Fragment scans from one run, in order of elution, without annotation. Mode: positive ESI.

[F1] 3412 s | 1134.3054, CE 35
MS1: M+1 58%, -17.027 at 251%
++++, > 50 %: 1091.479

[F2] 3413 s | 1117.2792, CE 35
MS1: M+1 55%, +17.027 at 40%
++++, > 50 %: 989.355

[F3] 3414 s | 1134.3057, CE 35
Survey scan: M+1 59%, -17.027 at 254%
++++, > 50 %: 940.432

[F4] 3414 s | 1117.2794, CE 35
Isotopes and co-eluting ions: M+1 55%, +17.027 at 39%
+++, 15–50 %: 1071.588, 793.786 | ++++, > 50 %: 888.119

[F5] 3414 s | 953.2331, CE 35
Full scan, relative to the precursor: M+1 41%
++++, > 50 %: 868.020

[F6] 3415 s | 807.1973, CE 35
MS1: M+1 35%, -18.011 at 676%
+++, 15–50 %: 753.146, 617.132, 644.342, 583.188, 393.326, 395.820, 452.867, 495.663, 301.179, 389.310, 614.049 | ++++, > 50 %: 271.045, 789.118, 519.304

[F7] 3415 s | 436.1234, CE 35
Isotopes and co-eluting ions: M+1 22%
++, 4–15 %: 374.106, 227.100, 353.117, 358.975, 255.101, 350.198, 314.098, 296.170, 280.177, 245.077, 332.262, 376.211 | +++, 15–50 %: 272.051, 335.069, 400.153 | ++++, > 50 %: 147.014, 418.095, 290.119

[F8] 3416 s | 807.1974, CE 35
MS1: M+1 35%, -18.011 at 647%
++, 4–15 %: 686.234, 608.226, 775.349 | +++, 15–50 %: 712.672, 639.200 | ++++, > 50 %: 271.172, 673.650, 519.114

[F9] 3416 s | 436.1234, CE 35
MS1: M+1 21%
++, 4–15 %: 227.117, 353.077, 374.179, 332.208, 279.987, 358.989, 254.995, 314.088, 350.083, 296.235, 245.092, 254.063 | +++, 15–50 %: 272.039, 400.018, 335.153 | ++++, > 50 %: 146.938, 418.137, 290.053

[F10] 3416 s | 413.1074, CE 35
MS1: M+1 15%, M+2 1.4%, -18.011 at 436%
++, 4–15 %: 324.252, 311.360, 134.977, 357.178, 361.277, 143.086, 191.194, 331.404 | +++, 15–50 %: 384.086, 297.341, 305.209, 329.186, 385.175, 159.031, 342.017, 309.075 | ++++, > 50 %: 395.336, 396.137

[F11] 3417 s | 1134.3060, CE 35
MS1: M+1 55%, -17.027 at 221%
++++, > 50 %: 1049.469, 941.863

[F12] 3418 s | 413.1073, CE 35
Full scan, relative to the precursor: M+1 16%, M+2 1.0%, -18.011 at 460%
++, 4–15 %: 305.244, 204.935, 275.165, 342.079, 209.979, 149.104, 133.052, 352.398 | +++, 15–50 %: 386.196, 367.683, 301.209, 271.328, 379.293, 131.055, 260.977 | ++++, > 50 %: 395.365, 396.172

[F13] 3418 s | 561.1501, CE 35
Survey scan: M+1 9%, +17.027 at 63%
++, 4–15 %: 544.189 | +++, 15–50 %: 271.177, 474.766, 383.285, 519.261, 417.260, 538.803, 530.407, 385.432, 437.473, 457.556, 525.084, 264.952, 399.157, 360.968 | ++++, > 50 %: 543.282, 396.310, 231.032

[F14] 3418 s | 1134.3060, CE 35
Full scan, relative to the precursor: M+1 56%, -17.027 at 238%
++++, > 50 %: 973.647

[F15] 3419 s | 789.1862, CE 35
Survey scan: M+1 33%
++, 4–15 %: 543.329, 542.425, 426.105, 626.592, 376.865, 255.112, 705.086, 607.977, 378.119 | +++, 15–50 %: 772.690, 773.303, 729.134, 687.184, 609.132 | ++++, > 50 %: 755.043, 395.152, 396.133, 397.080

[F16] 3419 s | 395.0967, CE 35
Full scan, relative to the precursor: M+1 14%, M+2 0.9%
+, ≤ 4 %: 292.254, 166.972, 119.944, 165.969, 126.891, 337.128 | ++, 4–15 %: 233.166, 231.043, 291.143, 118.959, 165.050 | +++, 15–50 %: 147.985, 149.040, 379.168, 293.184 | ++++, > 50 %: 146.939

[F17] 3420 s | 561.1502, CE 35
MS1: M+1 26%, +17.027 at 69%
++, 4–15 %: 456.980, 508.503, 389.059, 399.675, 531.130, 301.946 | +++, 15–50 %: 543.638, 501.099, 454.855, 275.272, 428.975, 515.566, 313.222, 177.010, 525.139, 456.075, 270.962 | ++++, > 50 %: 542.763

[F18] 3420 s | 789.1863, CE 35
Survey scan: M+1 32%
++, 4–15 %: 379.015, 542.122, 627.249, 377.278, 255.101, 427.090 | +++, 15–50 %: 609.176, 231.153, 687.242, 608.280, 543.055, 425.977 | ++++, > 50 %: 755.063, 395.079, 728.967, 397.168, 396.011, 773.115

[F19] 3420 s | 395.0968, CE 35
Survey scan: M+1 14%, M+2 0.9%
+, ≤ 4 %: 292.095, 275.043, 164.888, 232.005, 167.041, 215.008 | ++, 4–15 %: 293.108, 291.133, 119.064, 231.043, 233.137 | +++, 15–50 %: 148.022, 149.081, 379.255 | ++++, > 50 %: 146.973

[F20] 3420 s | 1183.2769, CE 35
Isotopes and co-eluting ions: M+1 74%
++, 4–15 %: 1020.911, 401.337, 916.818, 934.682 | +++, 15–50 %: 1120.880, 377.298, 685.130, 541.062, 1096.996, 1110.994, 395.113, 1146.778, 935.283, 359.081, 625.109, 1164.961 | ++++, > 50 %: 607.356, 789.296

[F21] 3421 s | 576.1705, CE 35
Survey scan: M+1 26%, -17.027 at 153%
+, ≤ 4 %: 256.177, 504.326, 553.215, 252.189, 559.132, 474.028, 360.174, 510.928, 432.939 | ++, 4–15 %: 487.140, 559.926, 560.750 | +++, 15–50 %: 414.146, 396.192, 395.040, 405.058 | ++++, > 50 %: 496.070, 397.200

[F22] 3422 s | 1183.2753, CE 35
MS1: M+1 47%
++, 4–15 %: 523.376, 935.711, 625.182, 915.508, 702.642 | +++, 15–50 %: 685.157, 753.151, 788.996, 699.376, 541.273, 1165.315, 398.948, 1000.942, 686.950 | ++++, > 50 %: 1097.440, 395.194

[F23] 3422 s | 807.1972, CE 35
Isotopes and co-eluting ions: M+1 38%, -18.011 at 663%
+++, 15–50 %: 451.472, 232.018, 272.183, 789.651, 757.337, 644.856, 549.265, 775.052 | ++++, > 50 %: 271.026, 790.903, 520.188, 762.229

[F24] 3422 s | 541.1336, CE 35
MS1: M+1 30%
++, 4–15 %: 226.983, 495.173, 186.948, 341.211, 164.875, 199.081, 293.222, 170.848, 437.041 | +++, 15–50 %: 254.969, 273.188, 213.078, 359.182, 229.045, 210.994 | ++++, > 50 %: 231.024, 377.168, 523.192

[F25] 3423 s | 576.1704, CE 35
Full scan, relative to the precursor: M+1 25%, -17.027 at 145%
+, ≤ 4 %: 561.228, 360.911, 552.944, 297.223, 557.355 | ++, 4–15 %: 486.992, 560.405, 559.518, 405.145, 415.017, 322.975, 392.202, 542.949 | +++, 15–50 %: 397.091, 414.114, 396.103 | ++++, > 50 %: 496.076, 395.064

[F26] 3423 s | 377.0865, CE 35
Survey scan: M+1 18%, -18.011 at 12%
+, ≤ 4 %: 237.055, 229.227, 251.187 | ++, 4–15 %: 119.029, 213.015, 291.076, 341.197, 211.010, 159.039, 188.988, 271.193 | +++, 15–50 %: 333.191, 108.928, 359.082, 255.068, 273.269, 165.018 | ++++, > 50 %: 146.945

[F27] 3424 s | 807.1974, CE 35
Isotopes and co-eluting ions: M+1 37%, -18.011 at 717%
++, 4–15 %: 520.304, 479.312 | +++, 15–50 %: 269.050, 776.245, 646.475, 301.217, 763.520, 622.551 | ++++, > 50 %: 789.851

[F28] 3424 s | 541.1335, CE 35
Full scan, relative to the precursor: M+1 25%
++, 4–15 %: 164.996, 504.876, 229.112, 213.062, 315.292, 458.743, 340.953, 198.963 | +++, 15–50 %: 523.108, 272.941, 359.232, 210.971, 495.246, 227.135, 275.095 | ++++, > 50 %: 377.066, 231.189, 255.080

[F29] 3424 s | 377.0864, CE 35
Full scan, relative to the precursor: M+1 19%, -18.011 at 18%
+, ≤ 4 %: 159.032, 186.940, 297.099, 151.069, 188.987 | ++, 4–15 %: 341.068, 273.041, 118.984, 291.254, 210.970, 237.122, 229.102 | +++, 15–50 %: 359.063, 333.161, 255.065, 108.964, 165.016 | ++++, > 50 %: 146.987

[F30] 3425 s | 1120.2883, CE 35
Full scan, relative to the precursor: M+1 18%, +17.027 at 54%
+++, 15–50 %: 955.430 | ++++, > 50 %: 684.173, 1102.621

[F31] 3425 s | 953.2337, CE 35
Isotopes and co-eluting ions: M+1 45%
++++, > 50 %: 378.263

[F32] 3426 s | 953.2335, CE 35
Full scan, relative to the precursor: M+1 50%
++++, > 50 %: 685.368, 707.333

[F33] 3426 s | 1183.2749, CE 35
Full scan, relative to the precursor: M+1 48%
+++, 15–50 %: 789.852, 1140.321, 772.069, 1098.174, 637.337, 644.547, 788.975, 690.174, 1166.263 | ++++, > 50 %: 1002.109, 936.198

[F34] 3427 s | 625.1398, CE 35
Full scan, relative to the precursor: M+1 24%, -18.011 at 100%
++, 4–15 %: 377.321, 186.130, 592.362, 313.328, 321.217, 311.088 | +++, 15–50 %: 607.101, 255.128, 376.705, 356.991, 277.170, 395.332, 606.479, 521.009, 300.715 | ++++, > 50 %: 425.069, 539.231, 581.286

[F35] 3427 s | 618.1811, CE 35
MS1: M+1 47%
+++, 15–50 %: 545.291, 573.346, 481.156, 480.114, 453.409 | ++++, > 50 %: 423.255, 451.187

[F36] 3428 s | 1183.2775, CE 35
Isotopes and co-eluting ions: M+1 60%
+++, 15–50 %: 725.134, 754.005, 1166.046, 935.972, 1079.898, 888.340, 396.299, 395.286, 358.911, 686.000, 728.131, 1002.297 | ++++, > 50 %: 540.868, 899.175

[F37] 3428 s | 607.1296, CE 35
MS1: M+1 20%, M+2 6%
++, 4–15 %: 185.238 | +++, 15–50 %: 521.087, 377.070, 588.741, 235.061, 395.134, 562.908, 443.068, 291.239, 227.107, 359.240, 341.136, 589.351, 186.973 | ++++, > 50 %: 255.137, 231.103, 212.957, 273.014

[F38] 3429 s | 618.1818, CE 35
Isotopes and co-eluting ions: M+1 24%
+++, 15–50 %: 576.187, 573.655, 493.350, 599.500, 567.382 | ++++, > 50 %: 600.461, 454.359, 572.262, 213.220

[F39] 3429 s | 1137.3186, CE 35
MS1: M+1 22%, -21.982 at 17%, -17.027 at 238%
++++, > 50 %: 857.243, 858.245, 396.091, 641.219

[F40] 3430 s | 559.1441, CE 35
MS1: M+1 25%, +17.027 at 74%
+++, 15–50 %: 273.142, 514.271, 255.170, 261.116, 470.458 | ++++, > 50 %: 264.973, 531.568, 353.290, 541.444, 523.039

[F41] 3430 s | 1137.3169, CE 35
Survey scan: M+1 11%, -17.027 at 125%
+++, 15–50 %: 975.150, 497.602 | ++++, > 50 %: 511.173, 974.440

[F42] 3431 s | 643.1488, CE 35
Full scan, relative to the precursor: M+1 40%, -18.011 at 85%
+++, 15–50 %: 291.117, 316.183, 390.349, 599.742, 625.097, 555.738, 327.246, 563.218 | ++++, > 50 %: 395.160, 443.207, 254.944, 424.457, 568.011

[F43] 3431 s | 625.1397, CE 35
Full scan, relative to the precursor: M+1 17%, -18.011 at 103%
++, 4–15 %: 343.229, 248.134, 229.227, 312.812, 290.990, 539.313, 462.311 | +++, 15–50 %: 581.146, 425.411, 607.595, 377.145, 521.099, 390.283, 554.131, 275.100, 435.360, 477.421 | ++++, > 50 %: 606.899

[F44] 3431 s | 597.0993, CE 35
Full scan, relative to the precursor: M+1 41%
+, ≤ 4 %: 578.210, 537.358, 417.340 | ++, 4–15 %: 511.132, 493.301 | +++, 15–50 %: 389.080 | ++++, > 50 %: 433.109, 553.173

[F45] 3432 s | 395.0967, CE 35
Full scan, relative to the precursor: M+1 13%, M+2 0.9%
+, ≤ 4 %: 118.991, 126.951, 273.193 | ++, 4–15 %: 377.168, 291.067, 230.998, 165.022 | ++++, > 50 %: 146.936

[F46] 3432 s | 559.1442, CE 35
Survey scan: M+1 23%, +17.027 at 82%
++, 4–15 %: 248.182 | +++, 15–50 %: 479.433, 280.221, 293.043, 482.358, 464.490, 425.235, 435.318, 528.054, 523.441, 301.183, 292.241, 333.368, 395.407 | ++++, > 50 %: 477.673, 541.611, 527.154, 481.240

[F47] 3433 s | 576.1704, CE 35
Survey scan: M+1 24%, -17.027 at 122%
+, ≤ 4 %: 358.912, 255.151 | ++, 4–15 %: 558.328 | ++++, > 50 %: 395.000

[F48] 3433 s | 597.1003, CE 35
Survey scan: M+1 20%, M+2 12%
+, ≤ 4 %: 579.239, 347.150, 407.233 | ++, 4–15 %: 511.017 | +++, 15–50 %: 389.087 | ++++, > 50 %: 433.057, 553.096

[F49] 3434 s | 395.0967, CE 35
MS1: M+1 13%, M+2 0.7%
+, ≤ 4 %: 126.965 | ++, 4–15 %: 377.106, 291.034, 231.064, 165.010, 119.034 | ++++, > 50 %: 146.938

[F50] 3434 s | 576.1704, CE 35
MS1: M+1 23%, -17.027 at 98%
+, ≤ 4 %: 557.522, 255.106, 541.095 | ++, 4–15 %: 558.375, 359.018 | ++++, > 50 %: 394.967

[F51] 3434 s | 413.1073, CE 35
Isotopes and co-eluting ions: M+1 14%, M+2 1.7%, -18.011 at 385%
++, 4–15 %: 167.089, 162.887, 203.153, 385.432, 356.969, 369.424, 388.446, 286.847, 267.001, 276.258 | +++, 15–50 %: 401.064, 387.198, 354.437, 283.098, 398.265, 329.103 | ++++, > 50 %: 396.704, 397.448

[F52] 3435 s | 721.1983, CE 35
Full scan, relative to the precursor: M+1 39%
++, 4–15 %: 473.065 | +++, 15–50 %: 518.992 | ++++, > 50 %: 271.058

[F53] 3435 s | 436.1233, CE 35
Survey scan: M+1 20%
++, 4–15 %: 354.062, 377.341, 375.239, 228.010, 254.856, 335.165, 315.283, 333.147 | +++, 15–50 %: 148.013, 290.042, 401.104, 336.216, 273.024, 271.871, 418.445 | ++++, > 50 %: 419.216, 146.947, 291.213

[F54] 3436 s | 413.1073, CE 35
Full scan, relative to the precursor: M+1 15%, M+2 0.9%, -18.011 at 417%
+, ≤ 4 %: 376.989, 215.952, 365.407 | ++, 4–15 %: 394.369 | ++++, > 50 %: 395.006

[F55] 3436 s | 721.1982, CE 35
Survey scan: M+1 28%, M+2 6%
++, 4–15 %: 473.126 | +++, 15–50 %: 519.077 | ++++, > 50 %: 271.059

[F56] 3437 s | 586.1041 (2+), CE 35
+, ≤ 4 %: 678.888 | ++, 4–15 %: 449.126, 422.147, 860.924, 611.148, 494.504, 567.328, 1024.791, 775.360, 842.170, 388.446, 558.741, 842.899 | +++, 15–50 %: 611.995, 776.332, 503.994 | ++++, > 50 %: 395.079, 612.950

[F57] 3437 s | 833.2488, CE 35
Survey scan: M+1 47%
+, ≤ 4 %: 815.065, 475.050 | ++, 4–15 %: 433.133, 585.263 | ++++, > 50 %: 519.112, 271.071

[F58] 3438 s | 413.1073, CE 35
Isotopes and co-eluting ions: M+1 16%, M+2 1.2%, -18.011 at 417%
+, ≤ 4 %: 355.119, 159.136 | ++, 4–15 %: 377.258, 371.379, 385.046, 327.127, 146.915, 335.027, 341.368, 166.098, 267.969, 286.907, 302.998, 279.027, 190.969, 311.111 | +++, 15–50 %: 394.339 | ++++, > 50 %: 395.233

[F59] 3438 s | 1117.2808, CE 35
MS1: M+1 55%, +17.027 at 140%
++, 4–15 %: 449.272, 467.427, 571.263, 615.309, 985.326, 742.662, 701.524, 953.263, 807.033, 367.267 | +++, 15–50 %: 599.112, 954.452 | ++++, > 50 %: 617.275

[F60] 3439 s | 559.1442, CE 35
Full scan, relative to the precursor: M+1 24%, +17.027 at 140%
+++, 15–50 %: 412.207, 485.270, 361.355, 515.371, 488.718, 293.227, 441.655, 527.259, 351.250, 456.194, 397.317, 533.374, 271.175, 273.228, 429.122 | ++++, > 50 %: 396.307, 542.241, 541.153

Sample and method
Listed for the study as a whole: Petroselinum crispum, blank sample
Mass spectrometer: LTQ-FT (Thermo Fisher Scientific)
Sample: tissue: shoot; cultivar: Paramount; organism: Petroselinum crispum; treatment: greenhouse grown, 15N labeled
Title: LC-MS analysis of parsley
